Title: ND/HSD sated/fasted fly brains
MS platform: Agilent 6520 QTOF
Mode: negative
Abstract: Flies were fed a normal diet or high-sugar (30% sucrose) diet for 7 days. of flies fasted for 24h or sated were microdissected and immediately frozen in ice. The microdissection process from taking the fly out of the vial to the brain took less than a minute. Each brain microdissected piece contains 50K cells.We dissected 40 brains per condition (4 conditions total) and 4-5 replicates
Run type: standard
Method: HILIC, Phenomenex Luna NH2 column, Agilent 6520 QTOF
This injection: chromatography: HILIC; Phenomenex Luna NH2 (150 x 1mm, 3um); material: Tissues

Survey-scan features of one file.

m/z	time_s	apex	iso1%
155.948	1629	4.2e3	-
442.017	1629	3.4e3	-
294.890	1630	4.2e3	-
457.832	1630	2.8e3	-
274.881	1631	4.5e3	25
314.025	1633	3.0e3	25
441.873	1635	2.4e3	-
456.832	1636	6.9e3	-
521.983	1638	5.2e3	-
156.947	1638	3.5e3	-
214.916	1638	1.9e3	-
476.840	1643	5.7e3	-
288.910	1650	2.4e3	-
255.234	1651	3.5e3	20
210.926	1652	3.4e3	-
248.973	1654	5.6e3	-
415.874	1655	2.1e3	-
536.807	1656	2.7e3	-
283.264	1656	2.0e3	-
398.863	1659	6.0e3	-
294.890	1662	2.1e3	-
533.812	1663	2.1e3	-
210.925	1701	3.4e3	-
288.910	1791	2.0e3	-
435.083	1819	2.0e3	-
156.946	1825	2.0e3	-
310.903	1841	2.0e3	-
312.906	1843	2.1e3	-
210.922	1844	2.2e3	-
310.902	1848	2.5e3	-
210.923	1870	2.1e3	-
412.827	1879	2.0e3	-
210.926	1891	2.1e3	-
176.045	1905	2.6e3	-
210.924	1906	2.6e3	-
248.974	1914	2.3e3	-
255.233	1915	2.4e3	-
248.972	1916	2.7e3	-
412.824	1917	2.0e3	-
174.956	1918	2.7e3	-
210.922	1924	2.4e3	-
208.070	1949	2.2e3	-
248.972	1953	3.0e3	-
1040.040	1960	2.5e4	26
983.995	1960	2.8e3	-
255.233	1997	2.1e3	-
210.922	2006	2.0e3	-
255.231	2012	2.3e3	-
210.924	2047	2.5e3	-
398.862	2057	2.2e3	-
210.926	2105	2.1e3	-
248.974	2107	2.1e3	-
285.099	2108	2.1e3	-
248.972	2146	3.2e3	-
210.925	2146	2.6e3	-
255.233	2154	2.6e3	-
210.922	2154	2.0e3	-
210.923	2168	2.1e3	-
956.975	2200	5.8e3	-
